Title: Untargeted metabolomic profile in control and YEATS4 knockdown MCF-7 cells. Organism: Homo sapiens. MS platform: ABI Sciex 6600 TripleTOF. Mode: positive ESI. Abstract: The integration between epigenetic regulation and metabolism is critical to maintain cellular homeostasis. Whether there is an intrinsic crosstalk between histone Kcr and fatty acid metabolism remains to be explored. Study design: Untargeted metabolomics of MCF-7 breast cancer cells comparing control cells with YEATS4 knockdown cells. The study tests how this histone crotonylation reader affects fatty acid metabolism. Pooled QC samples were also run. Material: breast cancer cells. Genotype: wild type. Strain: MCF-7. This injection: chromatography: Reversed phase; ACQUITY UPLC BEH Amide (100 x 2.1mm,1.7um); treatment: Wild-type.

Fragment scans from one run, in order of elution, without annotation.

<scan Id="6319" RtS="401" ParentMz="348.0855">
<mz_values>40.9621 52.9606 95.0874 97.0336 98.9856 119.0389 136.0666 156.0719 172.0023 173.0988 310.0741</mz_values>
<intensity_values>0.036 0.018 0.018 0.045 0.027 0.018 1.000 0.018 0.018 0.036 0.018</intensity_values>
</scan>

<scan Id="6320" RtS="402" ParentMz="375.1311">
<mz_values>70.0676 73.0322 84.0441 97.0281 110.0374 115.0419 116.0723 128.0491 136.0617 152.0547 185.0965 188.0527 189.1277 197.0717 206.0638 213.1113 225.0713 243.0842</mz_values>
<intensity_values>0.119 0.043 0.043 0.043 1.000 0.065 0.043 0.640 0.108 0.065 0.043 0.065 0.043 0.065 0.086 0.043 0.108 0.181</intensity_values>
</scan>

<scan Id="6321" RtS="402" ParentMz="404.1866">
<mz_values>60.0444 69.0339 70.0652 84.0634 104.1105 110.0374 115.0435 128.0475 129.1120 131.0675 132.0686 136.0634 147.1252 182.1011 229.1291 254.1566 258.1219 386.2030</mz_values>
<intensity_values>0.120 0.120 0.359 0.120 0.598 0.359 0.120 0.239 0.239 0.120 0.239 0.120 0.239 0.239 0.479 0.239 1.000 0.239</intensity_values>
</scan>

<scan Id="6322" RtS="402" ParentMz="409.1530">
<mz_values>70.0664 86.0986 107.9525 112.0514 114.0402 130.0575 136.0634 146.1925 146.9837 153.0963 181.0917 204.0995 212.0008 216.0573 218.0761 226.0803 227.1021 368.0201</mz_values>
<intensity_values>0.092 0.276 0.092 0.092 0.092 0.092 0.092 0.092 0.276 0.092 0.092 0.092 0.092 0.092 0.184 1.000 0.184 0.276</intensity_values>
</scan>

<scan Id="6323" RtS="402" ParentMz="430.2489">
<mz_values>70.0641 84.0827 112.0395 116.0753 122.0772 123.0777 129.1072 157.0690 169.0695 183.0430 186.1285 203.1209 244.1744 267.1590 279.1551 297.1671 315.1829 333.1926</mz_values>
<intensity_values>0.043 0.108 0.043 0.087 0.065 0.065 0.930 0.043 0.043 0.043 1.000 0.043 0.065 0.065 0.087 0.285 0.108 0.065</intensity_values>
</scan>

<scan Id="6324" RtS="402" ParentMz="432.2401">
<mz_values>89.0603 122.0710 129.1088 138.0641 147.0809 154.0646 157.0866 169.0750 171.0929 175.1257 179.0474 185.0907 186.1304 191.9346 251.2278 269.1335 380.1564 432.2378</mz_values>
<intensity_values>0.158 0.158 0.236 0.079 0.158 0.079 0.079 0.079 0.079 0.236 0.079 0.079 0.394 0.079 0.158 0.158 0.158 1.000</intensity_values>
</scan>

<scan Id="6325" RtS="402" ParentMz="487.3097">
<mz_values>70.0652 86.0986 129.1072 152.0495 168.0204 214.1260 226.1606 243.0491 246.1967 259.1118 265.1780 283.1848 308.0999 343.2437 368.0336 370.2234 372.1837 388.2301</mz_values>
<intensity_values>0.343 0.171 0.343 0.171 0.171 0.171 1.000 0.343 0.171 0.171 0.171 0.171 0.171 0.429 0.171 0.171 0.171 0.171</intensity_values>
</scan>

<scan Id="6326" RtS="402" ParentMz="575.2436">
<mz_values>40.9442 113.0593 123.1635 139.0732 180.8553 184.0559 221.0790 221.8654 222.1125 237.0678 238.0880 268.8984 346.0458 355.1664 389.1888 407.2343 487.3047 575.2408</mz_values>
<intensity_values>0.030 0.030 0.030 0.030 0.030 0.030 0.030 0.030 0.061 0.030 0.030 0.030 0.061 0.061 0.061 0.061 0.061 1.000</intensity_values>
</scan>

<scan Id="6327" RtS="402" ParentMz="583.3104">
<mz_values>54.9872 67.9314 115.9754 155.1848 156.0684 177.8665 212.1461 222.0518 226.1563 235.0317 258.9648 265.0384 273.0603 276.1320 277.0599 308.0999 371.1812 575.2374</mz_values>
<intensity_values>0.250 0.250 0.250 0.250 0.250 0.250 0.250 0.250 0.250 0.250 0.250 0.250 0.250 0.250 0.250 0.500 1.000 1.000</intensity_values>
</scan>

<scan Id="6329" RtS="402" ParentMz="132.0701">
<mz_values>41.0387 42.0423 43.0322 44.0532 45.0361 55.0185 56.9427 57.0584 58.0681 60.0608 61.9819 62.9304 67.8816 68.0519 69.0760 70.0676 86.0608 107.9832</mz_values>
<intensity_values>0.157 0.045 0.105 0.261 0.045 0.052 0.045 0.052 0.105 0.045 0.045 1.000 0.045 0.738 0.052 0.052 0.701 0.052</intensity_values>
</scan>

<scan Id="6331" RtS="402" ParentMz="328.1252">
<mz_values>57.0711 58.0670 70.0676 86.0647 110.0772 115.0978 116.0739 132.0703 156.0791 167.0909 185.1023 191.0499 193.9787 199.0794 229.1314 239.0759 266.0875 283.1069</mz_values>
<intensity_values>0.013 0.013 1.000 0.019 0.019 0.013 0.013 0.091 0.013 0.019 0.013 0.013 0.013 0.013 0.013 0.013 0.013 0.013</intensity_values>
</scan>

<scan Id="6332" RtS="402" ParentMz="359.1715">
<mz_values>70.0676 84.0467 88.0776 92.9535 101.0588 110.0743 112.0917 114.1033 115.0872 127.0920 155.0851 169.0989 175.1277 185.1004 212.1074 227.1086 230.1195 244.1548</mz_values>
<intensity_values>1.000 0.086 0.214 0.043 0.043 0.086 0.043 0.086 0.043 0.128 0.288 0.086 0.086 0.086 0.171 0.086 0.086 0.086</intensity_values>
</scan>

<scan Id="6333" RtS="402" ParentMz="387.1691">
<mz_values>60.0793 70.0653 71.0782 86.0973 87.0611 98.9899 125.0077 126.0327 134.0301 136.0716 148.0592 168.8778 173.0047 178.0729 184.0789 185.8373 346.0434 353.1248</mz_values>
<intensity_values>0.012 0.036 0.012 0.079 0.012 0.012 0.024 0.012 0.012 0.012 0.024 0.012 0.012 0.012 1.000 0.012 0.036 0.024</intensity_values>
</scan>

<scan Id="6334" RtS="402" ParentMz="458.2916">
<mz_values>70.0688 112.0857 126.0564 129.1057 157.1167 184.0808 197.1310 226.1311 237.1437 244.1372 254.1769 302.0470 346.0487 353.2411 399.2453 440.2780 441.2546 458.2903</mz_values>
<intensity_values>0.060 0.060 0.060 0.151 0.151 0.091 0.060 0.091 0.060 0.060 0.060 0.060 0.121 0.151 0.121 0.121 0.191 1.000</intensity_values>
</scan>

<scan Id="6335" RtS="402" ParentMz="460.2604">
<mz_values>70.0700 129.1057 147.1236 149.0269 158.0570 189.0930 198.1327 216.1380 217.1226 244.1746 273.1231 295.1116 296.1119 309.1717 313.2027 327.1789 458.2903 460.2661</mz_values>
<intensity_values>0.083 1.000 0.083 0.083 0.083 0.083 0.083 0.253 0.083 0.125 0.083 0.083 0.083 0.125 0.083 0.125 0.167 0.541</intensity_values>
</scan>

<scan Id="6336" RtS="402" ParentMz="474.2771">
<mz_values>81.0374 84.0854 129.1057 184.0808 185.0851 212.1483 230.1558 244.1746 246.0338 247.0311 264.1128 265.1118 323.1798 341.1979 344.0777 345.0794 377.2249 474.2766</mz_values>
<intensity_values>0.044 0.056 1.000 0.149 0.068 0.055 0.267 0.086 0.059 0.068 0.141 0.281 0.228 0.055 0.338 0.584 0.055 0.269</intensity_values>
</scan>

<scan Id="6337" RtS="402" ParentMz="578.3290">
<mz_values>126.0548 129.1057 144.0695 159.1153 184.0865 186.0845 187.1192 189.1278 204.0956 230.1600 241.1622 258.1627 264.1105 286.1870 344.0724 345.0820 375.2376 474.3011</mz_values>
<intensity_values>0.324 0.260 0.130 0.195 0.130 0.195 0.403 1.000 0.836 0.195 0.195 0.130 0.130 0.646 0.195 0.447 0.485 0.195</intensity_values>
</scan>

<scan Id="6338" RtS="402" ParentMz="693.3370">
<mz_values>86.0960 126.0564 149.0647 167.0655 177.8647 187.1192 189.1297 204.0997 227.9544 241.1578 268.8340 270.1306 286.1679 290.9137 296.6926 344.2967 375.2376 693.3372</mz_values>
<intensity_values>0.036 0.036 0.036 0.036 0.036 0.036 0.036 0.036 0.036 0.036 0.036 0.036 0.036 0.036 0.036 0.036 0.072 1.000</intensity_values>
</scan>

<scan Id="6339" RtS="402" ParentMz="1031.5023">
<mz_values>186.0845 187.1135 189.1336 204.0936 274.1065 292.1159 366.1543 375.2458 454.1928 489.2677 578.3328 651.3409 657.2724 693.3187 740.3959 942.4621 1013.4816 1031.5065</mz_values>
<intensity_values>0.015 0.010 0.020 0.020 0.020 0.074 0.119 0.229 0.015 0.050 1.000 0.026 0.219 0.026 0.327 0.015 0.015 0.755</intensity_values>
</scan>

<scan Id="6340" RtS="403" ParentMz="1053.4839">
<mz_values>84.8642 189.1297 204.1077 247.0510 313.3843 340.1862 353.8277 375.2322 489.2677 578.3295 651.3194 657.2544 740.3882 762.3690 942.4707 1031.5020 1050.2184 1053.4863</mz_values>
<intensity_values>0.007 0.007 0.007 0.007 0.007 0.007 0.007 0.049 0.022 0.253 0.015 0.050 0.086 0.071 0.015 0.168 0.015 1.000</intensity_values>
</scan>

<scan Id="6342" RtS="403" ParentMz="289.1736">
<mz_values>40.9244 70.0676 79.9794 84.0493 85.0391 88.0368 98.0636 112.0292 116.0209 130.0544 140.0212 152.0392 158.0340 186.0270 197.0422 214.0254 238.0990 243.0668</mz_values>
<intensity_values>0.136 0.545 0.136 0.409 0.136 0.136 0.136 0.545 0.273 0.273 0.682 0.273 0.409 1.000 0.273 0.273 0.273 0.545</intensity_values>
</scan>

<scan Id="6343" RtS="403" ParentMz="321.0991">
<mz_values>74.0120 76.0412 83.0640 84.0493 101.0207 102.0545 128.0364 129.0147 130.0544 152.0392 156.0685 157.0092 165.0246 174.0859 175.0235 185.0430 211.0240 229.0421</mz_values>
<intensity_values>0.122 0.082 0.082 0.634 0.163 0.082 0.082 1.000 0.885 0.082 0.122 0.163 0.122 0.082 0.239 0.082 0.444 0.122</intensity_values>
</scan>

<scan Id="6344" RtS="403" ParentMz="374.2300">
<mz_values>46.0672 70.0712 87.0558 112.0322 117.0145 129.0275 130.0624 136.0766 142.9432 157.0110 173.1045 211.0178 215.1206 225.1073 270.1168 287.1483 329.1622 339.1890</mz_values>
<intensity_values>0.333 0.333 1.000 0.666 0.333 0.333 0.333 0.666 0.333 0.333 1.000 0.666 0.666 0.666 1.000 1.000 0.666 0.666</intensity_values>
</scan>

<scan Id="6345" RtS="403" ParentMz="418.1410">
<mz_values>50.9589 70.0688 101.0617 102.0530 112.0426 120.0455 129.0722 132.0687 141.0859 142.9432 157.1008 158.0641 166.8531 169.0733 197.1014 278.8572 289.0996 343.1841</mz_values>
<intensity_values>0.500 1.000 0.500 0.500 0.500 0.500 0.500 0.500 0.500 0.500 0.500 0.500 0.500 0.500 1.000 1.000 1.000 1.000</intensity_values>
</scan>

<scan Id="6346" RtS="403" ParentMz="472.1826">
<mz_values>70.0700 120.0516 147.0844 162.0717 170.0322 172.0614 173.0971 178.0860 179.0607 181.2337 208.0721 209.0707 238.0774 274.0995 289.0901 388.1196 454.1449 455.1577</mz_values>
<intensity_values>0.118 0.118 0.118 0.118 0.118 0.118 0.118 1.000 0.118 0.118 0.354 0.236 0.354 0.236 0.236 0.236 0.236 0.472</intensity_values>
</scan>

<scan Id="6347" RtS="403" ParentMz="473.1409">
<mz_values>81.0361 184.0808 246.0382 264.1105 344.0803</mz_values>
<intensity_values>0.025 0.206 0.112 0.263 1.000</intensity_values>
</scan>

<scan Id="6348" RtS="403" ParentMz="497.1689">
<mz_values>70.0653 81.0361 86.0973 117.1088 120.0439 136.0618 146.9855 184.0789 186.1305 206.0659 229.1229 246.0448 264.1082 343.0227 344.0803 398.2659 399.2509 497.1641</mz_values>
<intensity_values>0.012 0.025 0.025 0.012 0.025 0.012 0.012 0.143 0.012 0.012 0.025 0.062 0.170 0.025 1.000 0.025 0.025 0.113</intensity_values>
</scan>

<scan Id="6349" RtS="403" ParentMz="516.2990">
<mz_values>70.0676 84.0841 129.1105 145.0428 163.0429 167.0455 177.0934 179.0343 180.0644 184.0636 186.1363 189.1336 204.0976 274.1181 370.3020 409.2393 420.1227 497.1672</mz_values>
<intensity_values>1.000 0.666 0.666 0.333 0.333 0.333 0.333 0.333 0.333 0.333 0.666 0.666 1.000 1.000 0.666 0.666 0.666 0.666</intensity_values>
</scan>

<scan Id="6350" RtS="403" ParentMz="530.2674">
<mz_values>79.8701 97.0323 133.0087 136.0684 176.8204 204.0997 213.0909 222.1084 258.8157 330.0858 334.0091 354.1133 366.1463 384.1099 401.0698 433.2145 516.2806 530.2648</mz_values>
<intensity_values>0.250 0.250 0.250 0.750 0.250 0.500 0.250 0.250 0.250 0.250 0.250 0.250 0.500 0.250 0.250 0.750 0.500 1.000</intensity_values>
</scan>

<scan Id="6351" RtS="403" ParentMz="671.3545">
<mz_values>70.0688 84.0493 136.0667 138.0608 169.1062 172.1425 204.0936 227.0895 266.1723 300.1716 339.9659 348.0777 397.2232 468.2694 503.2461 505.5723 542.7778 671.3555</mz_values>
<intensity_values>0.070 0.070 0.141 0.070 0.070 0.070 0.141 0.070 0.070 0.211 0.070 0.070 0.070 0.533 0.368 0.070 0.141 1.000</intensity_values>
</scan>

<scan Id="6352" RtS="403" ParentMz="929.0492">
<mz_values>96.0216 129.9133 240.1527 300.1692 348.9251 374.1141 377.1785 378.2163 427.0820 468.2694 569.1598 615.4062 671.3555 726.0570 733.0872 782.4406 797.4383 929.0577</mz_values>
<intensity_values>0.087 0.087 0.087 0.087 0.087 0.087 0.087 0.087 0.087 0.087 0.087 0.087 0.262 0.087 0.087 0.087 0.087 1.000</intensity_values>
</scan>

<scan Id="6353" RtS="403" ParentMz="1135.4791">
<mz_values>186.9367 189.1375 285.3365 305.1250 323.1596 375.2240 423.7167 441.4465 470.1324 586.3093 682.3204 761.2596 844.3878 929.0363 929.5461 1039.4794 1117.4785 1135.4827</mz_values>
<intensity_values>0.120 0.120 0.120 0.120 0.120 0.120 0.120 0.120 0.240 0.360 0.480 0.240 0.240 0.240 0.240 0.240 0.654 1.000</intensity_values>
</scan>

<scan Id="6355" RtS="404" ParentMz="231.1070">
<mz_values>68.0520 70.0677</mz_values>
<intensity_values>0.011 1.000</intensity_values>
</scan>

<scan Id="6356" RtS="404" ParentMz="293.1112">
<mz_values>56.0502 60.0456 74.0616 86.0622 88.0408 102.0574 104.0734 114.0584 132.0704 160.0671</mz_values>
<intensity_values>0.017 0.021 0.061 0.081 0.081 0.032 0.019 0.124 1.000 0.496</intensity_values>
</scan>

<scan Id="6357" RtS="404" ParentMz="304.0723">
<mz_values>56.0512 60.0456 74.0628 83.0628 84.0468 86.0622 88.0421 102.0560 114.0584 129.0148 130.0561 132.0688 160.0671 175.0218 185.0413 211.0303 241.0380 259.0444</mz_values>
<intensity_values>0.021 0.021 0.108 0.021 0.028 0.049 0.080 0.035 0.172 0.035 0.028 1.000 0.815 0.028 0.064 0.028 0.035 0.028</intensity_values>
</scan>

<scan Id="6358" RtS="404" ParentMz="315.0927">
<mz_values>49.0077 70.0689 71.0712 84.0236 110.0272 130.0914 135.0181 138.0742 152.0844 155.8054 169.0661 175.9863 182.0521 184.0829 194.0983 197.0385 257.0848 262.0979</mz_values>
<intensity_values>0.250 1.000 0.250 0.250 0.250 0.250 0.250 0.250 0.250 0.250 0.500 0.250 1.000 0.500 0.250 0.250 0.750 0.500</intensity_values>
</scan>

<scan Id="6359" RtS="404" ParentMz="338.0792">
<mz_values>52.9402 70.0689 84.0507 86.9484 89.1188 101.0589 109.0784 153.0704 155.0835 181.0693 183.0946 210.0963 217.0400 228.7637 235.0514 256.1122 263.0475 292.0633</mz_values>
<intensity_values>0.033 0.066 0.066 0.033 0.066 0.033 0.098 0.131 0.219 1.000 0.066 0.098 0.066 0.066 0.098 0.066 0.670 0.098</intensity_values>
</scan>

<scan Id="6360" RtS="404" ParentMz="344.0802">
<mz_values>45.0371 53.0374 60.0837 70.0677 81.0362 86.0987 88.0408 98.9872 104.1121 125.0031 140.1129 166.0663 175.0051 184.0791 246.0428 263.0566 264.1085 327.0953</mz_values>
<intensity_values>0.025 0.025 0.075 0.050 0.800 0.152 0.050 0.423 0.050 0.050 0.050 0.125 0.050 1.000 0.075 0.050 0.663 0.050</intensity_values>
</scan>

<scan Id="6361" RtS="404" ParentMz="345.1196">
<mz_values>44.0495 70.0654 81.0362 84.0468 98.9900 110.0656 127.0889 128.0763 136.0636 138.0610 155.0940 156.0704 173.0973 184.0848 185.0834 264.1108 265.1167 310.0622</mz_values>
<intensity_values>0.132 0.151 0.038 0.028 0.028 0.038 0.361 0.038 0.028 0.028 0.038 0.193 1.000 0.047 0.038 0.052 0.028 0.028</intensity_values>
</scan>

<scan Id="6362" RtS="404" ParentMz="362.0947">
<mz_values>60.0804 70.0689 81.0362 86.0987 104.1107 125.0015 127.0937 147.0845 150.0824 151.0567 166.0717 173.1028 184.0810 246.0384 257.0464 264.1062 285.0116 344.0806</mz_values>
<intensity_values>0.059 0.059 0.376 0.182 0.118 0.089 0.059 0.059 0.166 0.059 0.118 0.118 1.000 0.148 0.059 0.854 0.089 0.148</intensity_values>
</scan>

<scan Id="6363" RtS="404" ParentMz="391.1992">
<mz_values>60.0445 71.0854 84.0829 88.0434 101.1140 102.0574 129.1058 130.0898 136.0685 147.1186 149.0271 209.1013 226.1292 227.0749 245.1266 262.1525 344.0910 373.1936</mz_values>
<intensity_values>0.067 0.067 0.377 0.195 0.067 0.067 1.000 0.375 0.135 0.430 0.673 0.101 0.168 0.135 0.101 0.251 0.101 0.135</intensity_values>
</scan>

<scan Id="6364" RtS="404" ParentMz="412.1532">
<mz_values>86.0961 104.1107 125.0078 130.0513 142.0325 152.0723 155.0153 170.0305 179.0533 184.0791 199.9908 216.0928 227.9928 234.1065 258.1201 291.0746 320.0851 394.1206</mz_values>
<intensity_values>0.080 1.000 0.046 0.036 0.036 0.027 0.027 0.046 0.036 0.244 0.036 0.184 0.054 0.125 0.178 0.099 0.046 0.046</intensity_values>
</scan>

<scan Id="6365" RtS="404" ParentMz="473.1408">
<mz_values>81.0387 184.0791 246.0384 264.1085 344.0806</mz_values>
<intensity_values>0.028 0.206 0.110 0.352 1.000</intensity_values>
</scan>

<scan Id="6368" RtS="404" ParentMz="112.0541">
<mz_values>40.0214 41.9858 44.0262 45.0324 45.9538 48.9182 50.0531 52.0239 60.8871 67.0321 68.0149 69.0480 70.0454 82.0527 83.0589 94.0434 95.0327 112.0546</mz_values>
<intensity_values>0.250 0.214 0.214 0.214 0.214 0.214 0.214 0.250 0.250 0.500 0.500 1.000 0.250 0.250 0.250 0.250 0.750 0.500</intensity_values>
</scan>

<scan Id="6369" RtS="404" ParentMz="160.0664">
<mz_values>42.0323 55.0582 56.0544 58.0650 59.0511 60.0597 68.0520 70.0677 71.0736 72.0830 81.0159 83.0500 84.0867 86.0114 95.0259 100.0794 114.0404 125.0597</mz_values>
<intensity_values>0.102 0.205 0.102 0.205 0.205 0.102 0.205 0.307 0.102 0.102 0.102 0.102 0.102 0.102 0.205 1.000 0.410 0.205</intensity_values>
</scan>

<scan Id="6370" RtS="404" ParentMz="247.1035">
<mz_values>56.0512 72.0461 83.0371 84.0468 85.0327 86.0661 88.0421 94.0421 101.0278 102.0574 112.0427 116.9781 119.0422 129.1106 130.0609 136.0652 148.0679 202.0830</mz_values>
<intensity_values>0.017 0.017 0.017 0.098 0.025 0.017 0.017 0.017 0.049 0.042 0.017 0.017 0.025 0.025 0.017 1.000 0.042 0.025</intensity_values>
</scan>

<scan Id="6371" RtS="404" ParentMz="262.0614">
<mz_values>60.0848 70.0736 71.0748 84.0468 86.0974 87.0467 88.0408 97.0518 100.0288 104.1193 116.0770 136.0652 142.0375 158.9595 166.9585 184.9725 202.9851 244.0562</mz_values>
<intensity_values>0.064 0.021 0.043 0.043 0.253 0.021 0.021 0.043 0.021 0.021 0.043 0.132 0.064 0.106 0.085 1.000 0.085 0.043</intensity_values>
</scan>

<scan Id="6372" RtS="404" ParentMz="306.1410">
<mz_values>56.0512 74.0616 76.0400 83.0628 84.0468 85.0418 92.0183 112.0427 113.0401 130.0529 131.0468 159.0836 160.0102 169.0716 177.0393 186.0291 214.0277 243.0583</mz_values>
<intensity_values>0.104 0.883 0.221 0.069 0.678 0.188 0.190 0.125 0.111 1.000 0.422 0.287 0.225 0.069 0.400 0.273 0.087 0.127</intensity_values>
</scan>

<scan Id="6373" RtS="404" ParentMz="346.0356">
<mz_values>42.0432 70.0677 71.0700 72.0807 74.0604 84.0468 98.9858 115.1251 127.0905 173.0954 174.0990 177.0412 180.0137 212.0482 217.1373 240.0397 284.0373 302.0473</mz_values>
<intensity_values>0.214 0.322 0.322 0.322 0.322 0.322 1.000 0.719 0.322 0.322 0.428 0.428 0.322 0.322 0.428 0.428 0.666 0.322</intensity_values>
</scan>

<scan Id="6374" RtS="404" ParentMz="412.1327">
<mz_values>86.1000 104.1107 125.0031 130.0545 142.0542 152.0740 162.0271 181.0333 184.0791 216.0948 227.9971 234.1022 240.1094 245.0672 258.1269 291.0722 320.0750 412.1305</mz_values>
<intensity_values>0.066 1.000 0.035 0.043 0.035 0.035 0.043 0.035 0.182 0.136 0.077 0.078 0.067 0.043 0.190 0.043 0.049 0.087</intensity_values>
</scan>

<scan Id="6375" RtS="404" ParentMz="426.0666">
<mz_values>97.0310 104.1107 119.0391 136.0668</mz_values>
<intensity_values>0.159 0.018 0.012 1.000</intensity_values>
</scan>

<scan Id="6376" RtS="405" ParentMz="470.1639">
<mz_values>97.0338 130.0529 136.0652 162.0379 179.0533 208.0662 226.0806 238.0798 243.0473 245.0716 256.0942 269.0694 274.0998 291.0818 386.1236 416.1315 434.1427 452.1529</mz_values>
<intensity_values>0.209 0.145 1.000 0.145 0.181 0.538 0.181 0.482 0.145 0.181 0.280 0.145 0.246 0.109 0.723 0.109 0.238 0.109</intensity_values>
</scan>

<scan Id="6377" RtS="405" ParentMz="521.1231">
<mz_values>140.0230 158.0342 168.0152 170.0342 177.0393 184.0143 193.0737 202.0291 215.0528 227.0770 243.0473 245.0672 259.0444 277.0627 343.0595 400.0829 418.0890 446.0861</mz_values>
<intensity_values>0.074 0.099 0.074 0.124 0.198 0.124 0.074 0.204 0.074 0.152 0.368 0.755 0.124 1.000 0.152 0.099 0.172 0.124</intensity_values>
</scan>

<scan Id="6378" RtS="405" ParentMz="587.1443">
<mz_values>72.0818 107.9045 116.0664 173.1305 177.0337 198.0122 243.0517 245.0738 248.0773 277.0604 278.0906 296.0929 314.0318 418.0833 458.1013 530.1262 569.1403 587.1506</mz_values>
<intensity_values>0.061 0.031 0.031 0.031 0.031 0.061 0.061 0.061 0.061 0.092 0.061 0.061 0.092 0.061 0.340 0.092 0.092 1.000</intensity_values>
</scan>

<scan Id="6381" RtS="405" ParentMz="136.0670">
<mz_values>40.0178 43.0091 49.9567 53.9429 55.0331 56.0564 59.9715 65.0189 67.0332 77.0149 82.0412 90.1192 91.0622 92.0290 94.0461 109.0563 119.0406 136.0651</mz_values>
<intensity_values>0.017 0.015 0.017 0.015 0.034 0.015 0.015 0.051 0.096 0.034 0.017 0.017 0.017 0.140 0.068 0.051 1.000 0.446</intensity_values>
</scan>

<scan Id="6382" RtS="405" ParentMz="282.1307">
<mz_values>45.0333 56.0512 57.0361 69.0363 74.0628 84.0467 85.0326 87.0427 97.0309 98.0636 102.0587 116.0739 120.0701 127.0429 138.0609 140.0745 144.0712 156.0738</mz_values>
<intensity_values>0.050 0.277 0.050 0.101 1.000 0.101 0.253 0.076 0.101 0.101 0.440 0.076 0.981 0.173 0.101 0.076 0.076 0.076</intensity_values>
</scan>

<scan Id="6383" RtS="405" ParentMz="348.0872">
<mz_values>97.0309 136.0667</mz_values>
<intensity_values>0.038 1.000</intensity_values>
</scan>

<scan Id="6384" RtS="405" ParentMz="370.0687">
<mz_values>97.0296 119.0390 120.9711 136.0667 158.0517 250.0977</mz_values>
<intensity_values>0.046 0.017 0.016 1.000 0.012 0.012</intensity_values>
</scan>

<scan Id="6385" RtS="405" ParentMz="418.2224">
<mz_values>42.0705 60.0434 69.0222 70.0653 94.8793 100.0400 112.0813 115.0405 116.0693 117.9880 158.0482 169.0733 175.1277 197.1034 250.1021 358.1950 400.1894 418.2266</mz_values>
<intensity_values>0.048 0.048 0.048 0.095 0.048 0.048 0.048 0.095 0.048 0.048 0.143 0.095 0.095 0.095 0.095 0.095 0.095 1.000</intensity_values>
</scan>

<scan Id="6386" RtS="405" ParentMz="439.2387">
<mz_values>45.0211 70.0665 116.0814 136.0520 147.0793 156.0703 175.1239 186.0807 199.1091 199.8078 209.1032 213.1320 220.8828 227.1128 236.0823 238.1186 324.1432 412.0045</mz_values>
<intensity_values>0.076 0.681 0.076 0.076 0.076 0.076 0.076 0.076 0.152 0.076 0.076 1.000 0.076 0.152 0.076 0.076 0.076 0.152</intensity_values>
</scan>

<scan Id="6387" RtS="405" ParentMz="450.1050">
<mz_values>70.0665 84.0531 97.0337 109.8768 124.0432 126.0611 129.9919 136.0651 169.9846 186.0788 213.1238 229.0995 230.0812 239.0259 245.0780 247.0952 250.1066 437.0256</mz_values>
<intensity_values>0.046 0.046 0.092 0.046 0.046 0.046 0.046 1.000 0.046 0.046 0.046 0.046 0.092 0.046 0.046 0.046 0.046 0.092</intensity_values>
</scan>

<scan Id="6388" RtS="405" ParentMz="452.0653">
<mz_values>84.0454 126.0627 129.1153 130.0480 136.0651 138.0609 144.0746 148.0660 168.0752 186.0845 188.0740 190.8188 203.1190 204.0896 227.1679 249.1185 298.9895 452.0659</mz_values>
<intensity_values>0.102 0.204 0.051 0.051 1.000 0.102 0.102 0.051 0.051 0.204 0.102 0.051 0.051 0.153 0.051 0.204 0.102 0.102</intensity_values>
</scan>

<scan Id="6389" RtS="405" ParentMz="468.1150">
<mz_values>70.0653 73.0923 89.0657 97.0323 108.9434 119.0099 120.9356 136.0651 137.1327 138.0625 152.0011 157.8645 158.0517 168.0734 235.0017 348.0883 370.0641 386.0376</mz_values>
<intensity_values>0.038 0.038 0.038 0.076 0.038 0.038 0.038 1.000 0.038 0.076 0.038 0.038 0.076 0.038 0.076 0.282 0.234 0.114</intensity_values>
</scan>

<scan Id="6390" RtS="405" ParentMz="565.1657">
<mz_values>177.0392 209.0646 211.0260 226.0910 231.0500 235.0318 258.0634 260.0789 265.0386 286.0420 290.0395 333.0800 361.0787 427.0936 436.1094 490.1261 548.1443 565.1603</mz_values>
<intensity_values>0.145 0.041 0.169 0.067 0.178 0.090 0.261 0.236 0.047 0.099 0.056 0.134 0.332 0.036 1.000 0.901 0.036 0.292</intensity_values>
</scan>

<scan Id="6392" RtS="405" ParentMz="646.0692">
<mz_values>138.0625 200.9477 204.0977 216.9135 248.7748 265.0386 296.9638 312.9392 329.0220 330.9494 344.9933 384.0135 399.9673 419.9931 427.0094 442.9833 460.9810 534.0320</mz_values>
<intensity_values>0.018 0.027 0.018 0.018 0.018 0.018 0.027 0.062 0.027 0.036 0.046 0.018 0.036 0.027 0.601 1.000 0.046 0.045</intensity_values>
</scan>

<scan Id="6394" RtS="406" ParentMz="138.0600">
<mz_values>41.0405 42.0359 43.0202 54.0368 55.0561 67.0436 68.0519 69.0351 78.0407 80.0523 82.0705 82.8707 96.0478 97.0323 110.0684 138.0609</mz_values>
<intensity_values>0.191 0.087 0.029 0.017 0.023 0.092 0.122 0.154 0.029 0.023 0.029 0.012 1.000 0.012 0.012 0.012</intensity_values>
</scan>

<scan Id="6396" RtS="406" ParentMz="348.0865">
<mz_values>97.0323 136.0667</mz_values>
<intensity_values>0.037 1.000</intensity_values>
</scan>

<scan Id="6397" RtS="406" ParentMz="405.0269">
<mz_values>69.0351 97.0309 113.0385 119.0375 136.0651</mz_values>
<intensity_values>0.016 0.435 0.015 0.013 1.000</intensity_values>
</scan>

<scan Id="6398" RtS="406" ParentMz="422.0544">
<mz_values>97.0309 113.0370 177.0018 227.0747</mz_values>
<intensity_values>1.000 0.018 0.012 0.023</intensity_values>
</scan>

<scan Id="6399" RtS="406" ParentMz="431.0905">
<mz_values>69.0386 81.0399 84.0841 97.0309 112.0545 113.0445 129.1073 130.1089 136.0192 152.0912 177.0055 178.9629 186.1286 187.1346 204.0495 227.0747 298.1663 405.0227</mz_values>
<intensity_values>0.026 0.044 0.018 1.000 0.554 0.018 0.053 0.026 0.135 0.018 0.018 0.018 0.044 0.035 0.115 0.035 0.018 0.018</intensity_values>
</scan>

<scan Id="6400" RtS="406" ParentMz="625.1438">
<mz_values>97.0309 126.0579 138.0592 144.0695 168.0716 186.0826 204.0957 292.9909 405.0255</mz_values>
<intensity_values>0.063 0.012 0.083 0.018 0.088 0.187 1.000 0.012 0.088</intensity_values>
</scan>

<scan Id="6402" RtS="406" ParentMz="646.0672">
<mz_values>200.9417 216.9032 249.0653 296.9590 312.9367 314.9836 328.9327 330.9571 344.9985 381.9590 399.9561 419.9989 427.0065 442.9774 460.9780 516.0125 534.0255 646.0649</mz_values>
<intensity_values>0.012 0.018 0.012 0.024 0.035 0.018 0.024 0.024 0.018 0.018 0.024 0.035 0.283 1.000 0.040 0.018 0.030 0.185</intensity_values>
</scan>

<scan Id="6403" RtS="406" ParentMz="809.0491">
<mz_values>97.0309 177.0018 209.0646 227.0747 274.9751 292.9909 307.0428 325.0522 372.9652 387.0130 405.0255 442.9745 484.9873 501.0448 646.0685 679.0096 711.0562 809.0609</mz_values>
<intensity_values>0.326 0.011 0.017 0.040 0.061 0.045 0.086 0.022 0.017 0.017 1.000 0.071 0.198 0.044 0.022 0.017 0.028 0.172</intensity_values>
</scan>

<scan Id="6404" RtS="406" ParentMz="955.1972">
<mz_values>136.0618 348.0856 405.0312 551.1755 752.1091</mz_values>
<intensity_values>0.015 1.000 0.021 0.027 0.043</intensity_values>
</scan>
